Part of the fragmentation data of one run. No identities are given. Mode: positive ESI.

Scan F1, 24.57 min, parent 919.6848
{"mz": [90.9770, 129.9882, 265.9638, 919.6861],
 "intensity": [12, 16, 13, 999]}

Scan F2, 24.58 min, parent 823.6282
{"mz": [265.9617, 823.6270],
 "intensity": [42, 999]}

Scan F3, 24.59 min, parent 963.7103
{"mz": [683.4701, 963.7114],
 "intensity": [5, 999]}

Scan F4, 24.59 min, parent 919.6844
{"mz": [129.9880, 226.9523, 919.6841],
 "intensity": [7, 7, 999]}

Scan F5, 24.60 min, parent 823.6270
{"mz": [265.9626, 823.6267],
 "intensity": [35, 999]}

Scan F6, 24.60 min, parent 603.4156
{"mz": [85.9977, 90.9769, 129.9870, 226.9520, 265.9623, 401.9392, 603.4147],
 "intensity": [34, 55, 51, 102, 239, 31, 999]}

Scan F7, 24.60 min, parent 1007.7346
{"mz": [1007.7365],
 "intensity": [999]}

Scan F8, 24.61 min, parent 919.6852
{"mz": [90.9768, 265.9641, 919.6846],
 "intensity": [5, 5, 999]}

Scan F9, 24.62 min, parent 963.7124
{"mz": [226.9525, 683.4713, 963.7111],
 "intensity": [5, 6, 999]}

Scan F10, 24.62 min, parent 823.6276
{"mz": [226.9521, 265.9638, 823.6274],
 "intensity": [49, 104, 999]}

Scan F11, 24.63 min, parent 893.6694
{"mz": [90.9761, 226.9518, 265.9632, 893.6683],
 "intensity": [44, 66, 74, 999]}

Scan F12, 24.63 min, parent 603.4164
{"mz": [90.9768, 129.9882, 226.9517, 265.9626, 603.4153],
 "intensity": [48, 24, 101, 221, 999]}

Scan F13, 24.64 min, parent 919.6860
{"mz": [265.9614, 919.6849],
 "intensity": [7, 999]}

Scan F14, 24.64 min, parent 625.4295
{"mz": [625.4291],
 "intensity": [999]}

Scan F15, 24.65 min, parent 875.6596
{"mz": [90.9772, 129.9883, 226.9520, 265.9638, 362.9286, 401.9382, 469.9253, 875.6584],
 "intensity": [22, 14, 41, 25, 17, 15, 13, 999]}

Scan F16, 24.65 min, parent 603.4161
{"mz": [85.9978, 90.9767, 129.9877, 226.9524, 265.9635, 603.4154],
 "intensity": [29, 81, 71, 147, 260, 999]}

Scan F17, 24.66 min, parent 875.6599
{"mz": [90.9767, 129.9876, 226.9512, 265.9643, 401.9378, 469.9239, 875.6592],
 "intensity": [11, 11, 16, 19, 11, 7, 999]}

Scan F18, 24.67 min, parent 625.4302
{"mz": [625.4291],
 "intensity": [999]}

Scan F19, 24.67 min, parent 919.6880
{"mz": [129.9880, 226.9517, 265.9614, 401.9370, 919.6846],
 "intensity": [9, 8, 12, 8, 999]}

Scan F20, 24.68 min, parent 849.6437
{"mz": [90.9763, 129.9878, 226.9531, 265.9627, 401.9379, 625.4288, 625.9307, 849.6418],
 "intensity": [39, 70, 64, 231, 35, 56, 48, 999]}

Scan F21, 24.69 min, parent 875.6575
{"mz": [90.9769, 226.9518, 265.9623, 875.6577],
 "intensity": [9, 9, 8, 999]}

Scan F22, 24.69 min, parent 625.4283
{"mz": [625.4290],
 "intensity": [999]}

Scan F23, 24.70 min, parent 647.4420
{"mz": [129.9877, 265.9614, 304.9748, 647.4426],
 "intensity": [21, 46, 18, 999]}

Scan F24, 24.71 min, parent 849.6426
{"mz": [85.9985, 90.9769, 129.9877, 226.9525, 265.9630, 625.4271, 625.9313, 647.4449, 849.6444],
 "intensity": [59, 88, 102, 112, 244, 53, 51, 57, 999]}

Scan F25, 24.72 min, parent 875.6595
{"mz": [90.9770, 226.9516, 265.9623, 875.6589],
 "intensity": [8, 10, 9, 999]}

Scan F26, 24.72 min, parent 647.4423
{"mz": [129.9871, 226.9539, 265.9637, 304.9746, 309.2797, 644.9418, 647.4427],
 "intensity": [15, 8, 25, 11, 9, 9, 999]}

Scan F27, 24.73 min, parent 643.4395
{"mz": [85.9979, 90.9767, 129.9883, 226.9519, 265.9630, 304.9745, 307.2644, 309.2793, 643.4398],
 "intensity": [38, 42, 117, 54, 168, 102, 42, 55, 999]}

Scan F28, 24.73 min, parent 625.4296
{"mz": [625.4296, 625.5386],
 "intensity": [999, 14]}

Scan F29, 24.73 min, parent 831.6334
{"mz": [226.9508, 831.6332],
 "intensity": [44, 999]}

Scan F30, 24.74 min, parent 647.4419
{"mz": [129.9877, 226.9520, 265.9628, 304.9748, 309.2803, 644.9495, 647.4429],
 "intensity": [6, 7, 19, 8, 6, 7, 999]}

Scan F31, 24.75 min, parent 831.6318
{"mz": [226.9516, 265.9624, 831.6321],
 "intensity": [20, 20, 999]}

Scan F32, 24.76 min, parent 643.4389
{"mz": [90.9766, 129.9877, 226.9524, 265.9632, 304.9734, 307.2640, 309.2799, 643.4404],
 "intensity": [40, 136, 61, 130, 108, 62, 97, 999]}

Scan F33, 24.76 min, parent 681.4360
{"mz": [129.9880, 304.9738, 647.4424, 647.9437, 648.4465, 648.9476],
 "intensity": [55, 55, 999, 763, 273, 115]}

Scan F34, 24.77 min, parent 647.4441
{"mz": [129.9882, 265.9633, 304.9754, 307.2661, 309.2808, 647.4432],
 "intensity": [6, 16, 10, 5, 9, 999]}

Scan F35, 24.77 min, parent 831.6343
{"mz": [265.9630, 831.6339],
 "intensity": [9, 999]}

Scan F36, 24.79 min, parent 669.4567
{"mz": [634.4373, 669.4568],
 "intensity": [21, 999]}

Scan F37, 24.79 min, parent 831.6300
{"mz": [129.9870, 831.6318],
 "intensity": [6, 999]}

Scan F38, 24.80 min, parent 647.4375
{"mz": [85.9974, 90.9770, 129.9877, 226.9513, 265.9629, 304.9742, 307.2642, 309.2785, 647.4420],
 "intensity": [6, 6, 7, 6, 17, 10, 5, 7, 999]}

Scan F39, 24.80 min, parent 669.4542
{"mz": [634.4354, 666.9570, 669.4556],
 "intensity": [12, 13, 999]}

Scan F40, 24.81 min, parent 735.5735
{"mz": [647.4413, 647.9419, 669.4559, 669.9562, 735.5746],
 "intensity": [92, 53, 202, 118, 999]}

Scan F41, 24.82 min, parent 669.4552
{"mz": [226.9514, 265.9644, 307.2637, 309.2783, 666.9568, 669.4549],
 "intensity": [7, 6, 8, 9, 8, 999]}

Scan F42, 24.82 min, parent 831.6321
{"mz": [831.6321],
 "intensity": [999]}

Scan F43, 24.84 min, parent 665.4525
{"mz": [307.2635, 309.2783, 663.4681, 665.4527],
 "intensity": [90, 138, 47, 999]}

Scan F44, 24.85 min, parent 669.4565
{"mz": [226.9523, 307.2649, 309.2800, 669.4561],
 "intensity": [6, 12, 16, 999]}

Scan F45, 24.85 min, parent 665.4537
{"mz": [307.2645, 309.2791, 310.2830, 663.4662, 665.4534],
 "intensity": [109, 157, 37, 35, 999]}

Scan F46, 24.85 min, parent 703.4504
{"mz": [90.9769, 158.9641, 226.9509, 362.9263, 430.9141, 669.4549, 669.9568, 670.4586, 670.9615, 671.4611],
 "intensity": [138, 45, 210, 104, 43, 999, 770, 294, 137, 47]}

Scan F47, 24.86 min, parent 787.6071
{"mz": [226.9529, 265.9641, 669.4554, 669.9599, 787.6068],
 "intensity": [33, 35, 120, 63, 999]}

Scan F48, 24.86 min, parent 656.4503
{"mz": [654.4503, 656.4480],
 "intensity": [70, 999]}

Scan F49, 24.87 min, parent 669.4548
{"mz": [307.2637, 309.2809, 666.9564, 669.4561],
 "intensity": [15, 18, 5, 999]}

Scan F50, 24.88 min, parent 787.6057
{"mz": [226.9515, 265.9612, 669.4551, 669.9559, 787.6061],
 "intensity": [18, 20, 68, 29, 999]}

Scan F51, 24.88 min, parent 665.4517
{"mz": [307.2642, 309.2798, 663.4622, 665.4528],
 "intensity": [144, 164, 43, 999]}

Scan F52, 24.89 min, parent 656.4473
{"mz": [654.4512, 656.4471],
 "intensity": [69, 999]}

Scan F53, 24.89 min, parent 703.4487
{"mz": [90.9768, 158.9642, 226.9516, 362.9274, 430.9156, 669.4544, 669.9567, 670.4589, 670.9602],
 "intensity": [157, 45, 245, 127, 59, 999, 838, 365, 94]}

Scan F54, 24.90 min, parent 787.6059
{"mz": [669.4557, 669.9561, 787.6052],
 "intensity": [23, 14, 999]}

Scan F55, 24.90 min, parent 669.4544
{"mz": [307.2637, 309.2783, 669.4541],
 "intensity": [9, 12, 999]}

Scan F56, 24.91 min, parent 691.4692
{"mz": [656.4458, 656.9489, 691.4676],
 "intensity": [22, 36, 999]}

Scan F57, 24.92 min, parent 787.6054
{"mz": [787.6060],
 "intensity": [999]}

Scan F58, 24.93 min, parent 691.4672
{"mz": [265.9626, 309.2783, 691.4677],
 "intensity": [11, 14, 999]}

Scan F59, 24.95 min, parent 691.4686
{"mz": [307.2647, 309.2788, 691.4687],
 "intensity": [15, 18, 999]}

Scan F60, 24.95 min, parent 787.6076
{"mz": [787.6057],
 "intensity": [999]}

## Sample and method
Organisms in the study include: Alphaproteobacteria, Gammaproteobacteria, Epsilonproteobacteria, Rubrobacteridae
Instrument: maXis
Run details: extract: acetone extract of biomass; method: C18 reversed phase, positive ESI, maXis QToF; material: bacterial cells
Data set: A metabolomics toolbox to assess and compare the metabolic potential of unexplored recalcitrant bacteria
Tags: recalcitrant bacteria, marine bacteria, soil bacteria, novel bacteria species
